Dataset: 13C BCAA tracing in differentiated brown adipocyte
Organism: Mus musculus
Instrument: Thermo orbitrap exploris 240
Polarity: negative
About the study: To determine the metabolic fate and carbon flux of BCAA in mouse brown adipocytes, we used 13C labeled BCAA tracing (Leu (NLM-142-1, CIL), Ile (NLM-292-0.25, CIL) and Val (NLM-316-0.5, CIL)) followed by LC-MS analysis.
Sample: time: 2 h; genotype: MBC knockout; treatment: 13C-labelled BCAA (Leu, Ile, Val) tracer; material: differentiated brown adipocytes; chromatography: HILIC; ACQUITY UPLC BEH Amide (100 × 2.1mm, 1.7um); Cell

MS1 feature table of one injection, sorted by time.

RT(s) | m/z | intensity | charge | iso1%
125 | 126.0309 | 7.4e4 | - | -
125 | 418.9127 | 6.9e4 | - | -
125 | 249.0518 | 6.3e4 | - | -
126 | 183.0874 | 8.9e5 | 1 | 8
126 | 117.0194 | 5.4e5 | - | -
126 | 256.2365 | 5.1e5 | - | -
126 | 135.9452 | 4.9e5 | - | -
126 | 99.0087 | 4.9e5 | - | -
126 | 121.0885 | 2.4e5 | - | -
126 | 203.0859 | 2.0e5 | - | -
126 | 307.0469 | 1.8e5 | - | -
126 | 474.8539 | 1.5e5 | - | -
126 | 206.0207 | 1.3e5 | - | -
126 | 136.9913 | 1.0e5 | - | -
126 | 154.0372 | 1.0e5 | - | -
126 | 126.0197 | 8.6e4 | - | -
126 | 239.0231 | 8.3e4 | - | -
126 | 100.0121 | 8.1e4 | - | -
126 | 297.2438 | 7.7e4 | - | -
126 | 168.9894 | 7.3e4 | - | -
126 | 254.9067 | 7.1e4 | - | -
126 | 303.0212 | 6.8e4 | - | -
126 | 366.1208 | 6.7e4 | - | -
126 | 128.0354 | 6.5e4 | - | -
126 | 205.0352 | 6.5e4 | - | -
127 | 72.9931 | 6.5e5 | - | -
127 | 276.0297 | 5.7e5 | - | -
127 | 153.0655 | 5.6e5 | - | -
127 | 129.0139 | 3.7e5 | - | -
127 | 137.0456 | 3.0e5 | - | -
127 | 152.0064 | 1.9e5 | - | -
127 | 203.0868 | 1.7e5 | - | -
127 | 178.0509 | 1.7e5 | - | -
127 | 230.0244 | 1.7e5 | - | -
127 | 170.0459 | 1.0e5 | - | -
127 | 256.9577 | 8.6e4 | - | -
127 | 161.0357 | 8.2e4 | - | -
127 | 348.2832 | 8.1e4 | - | -
127 | 158.9773 | 7.9e4 | - | -
127 | 160.9745 | 6.3e4 | - | -
127 | 202.0850 | 5.6e5 | - | -
127 | 151.0652 | 4.8e5 | - | -
127 | 414.8870 | 2.2e5 | - | -
127 | 161.0455 | 2.1e5 | - | -
127 | 151.0665 | 2.0e5 | - | -
127 | 175.0432 | 1.8e5 | - | -
127 | 178.0439 | 1.4e5 | - | -
127 | 153.0037 | 1.2e5 | - | -
127 | 234.0077 | 1.1e5 | - | -
127 | 376.3147 | 7.4e4 | - | -
127 | 194.9399 | 7.1e4 | - | -
127 | 229.0354 | 6.6e4 | - | -
127 | 163.0513 | 6.6e4 | - | -
127 | 209.0668 | 6.4e4 | - | -
128 | 285.0106 | 3.9e5 | - | -
128 | 396.9307 | 3.8e5 | 1 | 16
128 | 279.0294 | 3.8e5 | - | -
128 | 336.9645 | 2.6e5 | - | -
128 | 136.1075 | 2.1e5 | - | -
128 | 235.1817 | 1.7e5 | - | -
128 | 233.0100 | 1.6e5 | - | -
128 | 103.0037 | 1.6e5 | - | -
128 | 308.1354 | 1.5e5 | - | -
128 | 98.0247 | 1.3e5 | - | -
128 | 202.0902 | 1.3e5 | - | -
128 | 336.9100 | 1.3e5 | - | -
128 | 147.0299 | 1.2e5 | - | -
128 | 202.0676 | 1.1e5 | - | -
128 | 370.9537 | 1.1e5 | - | -
128 | 151.0691 | 1.0e5 | - | -
128 | 352.9376 | 1.0e5 | - | -
128 | 231.0874 | 9.5e4 | - | -
128 | 95.9761 | 8.3e4 | - | -
128 | 205.0289 | 6.4e4 | - | -
128 | 556.8571 | 6.2e4 | - | -
129 | 151.0575 | 4.4e5 | - | -
129 | 347.2799 | 3.6e5 | - | -
129 | 166.0622 | 2.1e5 | - | -
129 | 373.2957 | 2.1e5 | 1 | 25
129 | 412.9046 | 1.6e5 | - | -
129 | 103.0401 | 1.5e5 | - | -
129 | 197.0124 | 1.0e5 | - | -
129 | 483.2730 | 1.0e5 | - | -
129 | 74.0247 | 9.9e4 | - | -
129 | 277.0136 | 9.8e4 | - | -
129 | 111.0088 | 7.3e4 | - | -
129 | 116.0718 | 7.0e4 | - | -
129 | 213.0770 | 7.0e4 | - | -
129 | 205.0718 | 6.9e4 | - | -
130 | 365.1173 | 3.4e5 | - | -
130 | 163.0401 | 3.1e5 | - | -
130 | 319.0106 | 3.1e5 | - | -
130 | 330.9021 | 2.3e5 | - | -
130 | 270.9351 | 2.0e5 | - | -
130 | 234.0984 | 1.8e5 | - | -
130 | 301.0001 | 1.1e5 | - | -
130 | 107.0503 | 1.0e5 | - | -
130 | 191.0803 | 1.0e5 | - | -
130 | 195.0411 | 1.0e5 | - | -
130 | 345.0910 | 9.6e4 | - | -
130 | 200.0023 | 9.6e4 | - | -
130 | 296.9742 | 7.7e4 | - | -
130 | 136.0405 | 6.3e4 | - | -
131 | 292.9461 | 6.3e5 | - | -
131 | 227.2018 | 3.8e5 | - | -
131 | 157.1234 | 3.7e5 | - | -
131 | 199.1706 | 2.4e5 | - | -
131 | 223.0202 | 2.3e5 | - | -
131 | 250.9687 | 2.0e5 | - | -
131 | 327.1300 | 1.5e5 | - | -
131 | 338.9636 | 1.4e5 | - | -
131 | 268.9792 | 1.3e5 | - | -
131 | 145.0871 | 1.2e5 | - | -
131 | 277.0737 | 1.2e5 | - | -
131 | 474.9650 | 1.2e5 | - | -
131 | 225.0153 | 1.1e5 | - | -
131 | 316.9823 | 1.0e5 | - | -
131 | 294.1197 | 1.0e5 | - | -
131 | 259.0436 | 8.1e4 | - | -
131 | 305.0234 | 8.1e4 | - | -
131 | 163.0612 | 7.9e4 | - | -
131 | 408.8789 | 6.9e4 | - | -
131 | 173.9481 | 6.7e4 | - | -
131 | 173.0820 | 6.5e4 | - | -
131 | 311.9018 | 6.4e4 | - | -
132 | 99.0087 | 2.7e5 | - | -
132 | 214.0490 | 2.1e5 | - | -
132 | 238.0934 | 1.8e5 | - | -
132 | 180.0303 | 9.6e4 | - | -
132 | 127.0151 | 7.5e4 | - | -
132 | 143.1079 | 7.3e4 | - | -
132 | 160.0251 | 7.1e4 | - | -
132 | 169.0275 | 6.9e4 | - | -
133 | 156.9908 | 3.7e5 | - | -
133 | 228.0282 | 2.7e5 | - | -
133 | 170.9909 | 2.7e5 | - | -
133 | 195.0139 | 1.2e5 | - | -
133 | 83.0251 | 7.3e4 | - | -
133 | 303.0856 | 7.0e4 | - | -
133 | 216.0460 | 6.2e4 | - | -
133 | 116.9725 | 2.5e5 | - | -
133 | 271.0592 | 2.0e5 | - | -
133 | 265.0413 | 1.2e5 | - | -
133 | 199.0379 | 6.9e4 | - | -
133 | 208.9346 | 6.9e4 | - | -
133 | 184.9380 | 6.8e4 | - | -
134 | 282.0865 | 1.1e5 | - | -
134 | 96.0091 | 8.5e4 | - | -
134 | 357.0824 | 7.6e4 | - | -
134 | 202.0638 | 7.1e4 | - | -
134 | 359.0775 | 6.7e4 | - | -
134 | 268.9741 | 6.7e4 | - | -
134 | 433.2807 | 6.5e4 | - | -
134 | 109.9421 | 6.4e4 | - | -
135 | 253.0001 | 8.0e5 | - | -
135 | 202.0730 | 5.6e5 | - | -
135 | 306.1310 | 5.2e5 | 1 | 15
135 | 171.9966 | 5.2e5 | - | -
135 | 228.9556 | 3.1e5 | - | -
135 | 96.9600 | 2.1e5 | - | -
135 | 335.0034 | 9.7e4 | - | -
135 | 118.9696 | 9.6e4 | - | -
135 | 303.1033 | 7.7e4 | - | -
135 | 350.1817 | 6.4e4 | - | -
136 | 202.0738 | 5.0e5 | - | -
136 | 170.9931 | 4.8e5 | - | -
136 | 171.0014 | 4.2e5 | - | -
136 | 364.9827 | 2.8e5 | - | -
136 | 170.9887 | 1.6e5 | - | -
136 | 230.9526 | 1.1e5 | - | -
136 | 171.0053 | 1.0e5 | - | -
136 | 343.0007 | 8.1e4 | - | -
136 | 228.0707 | 8.0e4 | - | -
138 | 191.0133 | 6.0e5 | 1 | 8
138 | 263.0442 | 3.3e5 | 1 | 13
138 | 271.9487 | 1.3e5 | - | -
138 | 222.9532 | 7.7e4 | - | -
138 | 273.0563 | 7.4e4 | - | -
139 | 287.0888 | 3.2e5 | - | -
139 | 295.1037 | 2.4e5 | - | -
139 | 99.0087 | 1.8e5 | - | -
139 | 340.9517 | 1.3e5 | - | -
139 | 245.1144 | 1.3e5 | - | -
139 | 198.9804 | 6.4e4 | - | -
139 | 425.9297 | 6.3e4 | - | -
139 | 235.0824 | 4.1e5 | - | -
139 | 290.0632 | 3.5e5 | - | -
139 | 171.0016 | 2.9e5 | - | -
139 | 261.0382 | 1.4e5 | - | -
140 | 227.0674 | 6.6e5 | - | -
140 | 179.9890 | 5.5e5 | - | -
140 | 444.4059 | 7.9e4 | - | -
140 | 244.1378 | 6.7e4 | - | -
140 | 297.1193 | 6.5e4 | - | -
141 | 325.1507 | 4.9e5 | 1 | 14
141 | 143.9915 | 2.9e5 | - | -
141 | 298.0782 | 2.0e5 | - | -
141 | 301.1062 | 1.8e5 | - | -
141 | 87.0451 | 1.5e5 | - | -
142 | 185.0223 | 2.8e5 | - | -
142 | 328.1253 | 1.9e5 | - | -
142 | 187.0193 | 1.0e5 | - | -
143 | 212.0413 | 1.3e5 | - | -
143 | 299.0775 | 4.1e5 | - | -
143 | 134.0459 | 1.1e5 | - | -
143 | 143.0714 | 7.2e4 | - | -
143 | 316.0359 | 6.3e4 | - | -
144 | 182.0402 | 2.5e5 | - | -
145 | 178.9881 | 1.0e5 | - | -
145 | 268.0789 | 9.1e4 | - | -
145 | 231.0988 | 7.6e4 | - | -
145 | 204.0359 | 6.5e4 | - | -
146 | 166.0146 | 1.4e5 | - | -
146 | 114.9948 | 9.9e4 | - | -
146 | 219.9897 | 9.4e4 | - | -
146 | 219.0064 | 7.5e4 | - | -
146 | 285.0358 | 6.5e4 | - | -
147 | 206.0072 | 1.6e5 | - | -
147 | 205.0829 | 1.0e5 | - | -
147 | 241.0598 | 1.0e5 | - | -
147 | 127.0037 | 9.5e4 | - | -
147 | 265.0475 | 9.4e4 | - | -
147 | 167.9972 | 9.3e4 | - | -
147 | 217.0175 | 8.3e4 | - | -
147 | 351.2205 | 7.1e4 | - | -
148 | 203.0326 | 6.6e5 | - | -
148 | 94.9808 | 5.2e5 | - | -
148 | 255.0472 | 3.2e5 | - | -
148 | 163.0400 | 2.1e5 | - | -
148 | 113.9914 | 1.7e5 | - | -
148 | 193.0718 | 1.3e5 | - | -
148 | 211.0282 | 1.9e5 | - | -
148 | 97.0407 | 1.1e5 | - | -
149 | 99.0087 | 1.7e5 | - | -
149 | 265.0114 | 9.7e4 | - | -
150 | 268.0215 | 1.2e5 | - | -
152 | 165.0193 | 6.7e5 | - | -
152 | 225.0980 | 2.4e5 | - | -
152 | 253.0930 | 1.8e5 | - | -
152 | 181.0176 | 1.0e5 | - | -
152 | 242.1763 | 5.2e5 | 1 | 15
152 | 79.9573 | 1.6e5 | - | -
152 | 135.0664 | 9.2e4 | - | -
152 | 90.0183 | 9.2e4 | - | -
152 | 121.0309 | 8.4e4 | - | -
153 | 401.2404 | 2.3e5 | 1 | 19
153 | 130.0137 | 1.4e5 | - | -
155 | 122.9758 | 7.3e5 | - | -
155 | 79.9573 | 1.5e5 | - | -
155 | 202.0628 | 8.7e4 | - | -
156 | 231.0276 | 2.7e5 | 1 | 21
156 | 280.0676 | 2.4e5 | - | -
156 | 124.9841 | 1.4e5 | - | -
156 | 270.0885 | 1.1e5 | - | -
156 | 161.9137 | 1.1e5 | - | -
156 | 289.0332 | 1.0e5 | - | -
156 | 210.9997 | 7.2e4 | - | -
156 | 207.9534 | 7.1e4 | - | -
156 | 499.2930 | 6.9e4 | - | -
156 | 401.8984 | 6.8e4 | - | -
156 | 247.9176 | 6.8e4 | - | -
156 | 199.0110 | 6.4e4 | - | -
157 | 203.0867 | 2.0e5 | - | -
157 | 255.9683 | 1.1e5 | - | -
157 | 341.0404 | 8.8e4 | - | -
157 | 238.9384 | 7.4e4 | - | -
157 | 322.0466 | 6.9e4 | - | -
158 | 222.9643 | 4.1e5 | - | -
158 | 231.9436 | 2.9e5 | - | -
158 | 163.0400 | 2.4e5 | - | -
158 | 417.0027 | 1.6e5 | 1 | 24
158 | 115.9990 | 6.6e4 | - | -
158 | 307.0050 | 6.6e5 | 1 | 13
158 | 144.9674 | 4.6e5 | - | -
158 | 198.0102 | 4.0e5 | 1 | 18
158 | 90.0188 | 2.5e5 | - | -
158 | 498.2897 | 2.3e5 | - | -
158 | 322.9789 | 1.6e5 | - | -
158 | 307.9421 | 1.2e5 | - | -
158 | 391.9820 | 9.1e4 | - | -
158 | 256.9633 | 7.3e4 | - | -
159 | 119.9470 | 4.8e5 | - | -
159 | 87.0125 | 2.8e5 | - | -
159 | 87.0049 | 2.6e5 | - | -
159 | 247.9847 | 2.5e5 | - | -
159 | 281.9845 | 2.3e5 | - | -
159 | 187.9604 | 1.5e5 | - | -
159 | 139.9825 | 1.3e5 | - | -
159 | 86.9964 | 1.3e5 | - | -
159 | 184.9858 | 1.1e5 | - | -
159 | 332.8955 | 1.0e5 | - | -
159 | 432.9766 | 9.5e4 | - | -
159 | 202.0926 | 9.4e4 | - | -
159 | 278.0520 | 9.3e4 | - | -
159 | 173.0400 | 8.9e4 | - | -
159 | 384.0980 | 8.9e4 | - | -
159 | 201.0708 | 7.6e4 | - | -
159 | 364.9631 | 7.6e4 | - | -
159 | 392.9191 | 6.9e4 | - | -
160 | 212.9808 | 5.5e5 | - | -
160 | 87.0146 | 2.6e5 | - | -
160 | 203.0860 | 2.2e5 | - | -
160 | 509.2887 | 2.2e5 | 1 | 41
160 | 162.9399 | 2.0e5 | - | -
160 | 254.9655 | 1.8e5 | - | -
160 | 86.0248 | 1.5e5 | - | -
160 | 202.0669 | 1.4e5 | - | -
160 | 275.0458 | 1.2e5 | - | -
160 | 87.0022 | 1.2e5 | - | -
160 | 356.1711 | 9.9e4 | - | -
160 | 202.1010 | 9.8e4 | - | -
160 | 87.0178 | 9.4e4 | - | -
160 | 285.0105 | 9.3e4 | - | -
160 | 87.0192 | 8.9e4 | - | -
160 | 195.9455 | 8.8e4 | - | -
160 | 86.9988 | 8.7e4 | - | -
160 | 88.0150 | 8.1e4 | - | -
160 | 300.9880 | 7.6e4 | - | -
160 | 201.9063 | 7.3e4 | - | -
160 | 202.0587 | 7.2e4 | - | -
160 | 80.9652 | 6.7e4 | - | -
160 | 86.9933 | 6.5e4 | - | -
160 | 87.0295 | 6.2e4 | - | -
161 | 137.0915 | 3.1e5 | - | -
161 | 202.0882 | 2.0e5 | - | -
161 | 316.9212 | 1.6e5 | - | -
161 | 289.9024 | 9.0e4 | - | -
161 | 87.0185 | 8.6e4 | - | -
161 | 253.0402 | 8.1e4 | - | -
161 | 86.9943 | 6.7e4 | - | -
162 | 131.0714 | 4.5e5 | - | -
162 | 223.0824 | 3.9e5 | - | -
162 | 171.0430 | 2.7e5 | - | -
162 | 163.0401 | 1.9e5 | - | -
162 | 338.0416 | 7.5e4 | - | -
163 | 202.0860 | 5.6e5 | - | -
163 | 257.0154 | 9.4e4 | - | -
163 | 225.0436 | 8.4e4 | - | -
163 | 250.0570 | 7.8e4 | - | -
163 | 204.9466 | 6.4e4 | - | -
163 | 234.9695 | 6.3e4 | - | -
164 | 215.0329 | 1.4e5 | - | -
164 | 483.2730 | 1.4e5 | - | -
164 | 237.0554 | 1.1e5 | - | -
164 | 111.9472 | 8.8e4 | - | -
165 | 117.0194 | 3.7e5 | - | -
165 | 105.0193 | 2.6e5 | - | -
165 | 229.9450 | 7.7e4 | - | -
165 | 122.9758 | 5.3e5 | - | -
165 | 239.0774 | 2.4e5 | - | -
165 | 267.0723 | 1.6e5 | - | -
165 | 193.0255 | 7.9e4 | - | -
165 | 221.0180 | 7.4e4 | - | -
166 | 165.0782 | 2.5e5 | - | -
166 | 127.0013 | 2.4e5 | - | -
166 | 176.0023 | 1.1e5 | - | -
167 | 202.0731 | 5.1e5 | - | -
167 | 262.0570 | 2.0e5 | - | -
167 | 113.9913 | 1.5e5 | - | -
167 | 87.0152 | 1.3e5 | - | -
167 | 199.0225 | 6.8e4 | - | -
168 | 177.0405 | 6.9e5 | - | -
168 | 84.0091 | 4.0e5 | - | -
168 | 244.9981 | 2.2e5 | - | -
168 | 112.0041 | 2.2e5 | - | -
168 | 229.0204 | 1.9e5 | - | -
168 | 170.0152 | 1.2e5 | - | -
168 | 482.2609 | 1.1e5 | - | -
168 | 285.1193 | 9.9e4 | - | -
168 | 243.8994 | 9.4e4 | - | -
168 | 295.0863 | 8.9e4 | - | -
169 | 272.9931 | 1.0e5 | - | -
169 | 282.0468 | 6.9e4 | - | -
170 | 177.0227 | 3.0e5 | 1 | 13
170 | 294.0833 | 4.7e5 | - | -
170 | 481.2574 | 3.0e5 | - | -
170 | 279.0100 | 1.9e5 | - | -
170 | 202.0901 | 9.9e4 | - | -
170 | 218.9887 | 8.7e4 | - | -
170 | 187.0194 | 8.2e4 | - | -
170 | 160.9413 | 7.4e4 | - | -
170 | 281.2489 | 6.2e4 | - | -
171 | 242.0438 | 4.4e5 | 1 | 11
171 | 269.0628 | 4.1e5 | 1 | 9
171 | 114.0197 | 3.7e5 | - | -
171 | 283.1037 | 3.5e5 | 1 | 13
171 | 149.0456 | 2.1e5 | - | -
171 | 389.0076 | 6.6e4 | - | -
171 | 159.1027 | 6.2e4 | - | -
172 | 240.0362 | 5.7e5 | - | -
172 | 84.0091 | 3.5e5 | - | -
172 | 185.0222 | 2.2e5 | - | -
172 | 87.0118 | 1.8e5 | - | -
172 | 147.0663 | 1.1e5 | - | -
172 | 212.0412 | 9.1e4 | - | -
173 | 137.9867 | 7.2e5 | - | -
173 | 251.0151 | 1.7e5 | - | -
174 | 113.9914 | 1.1e5 | - | -
174 | 214.0292 | 8.2e4 | - | -
175 | 99.0088 | 4.3e5 | 1 | 8
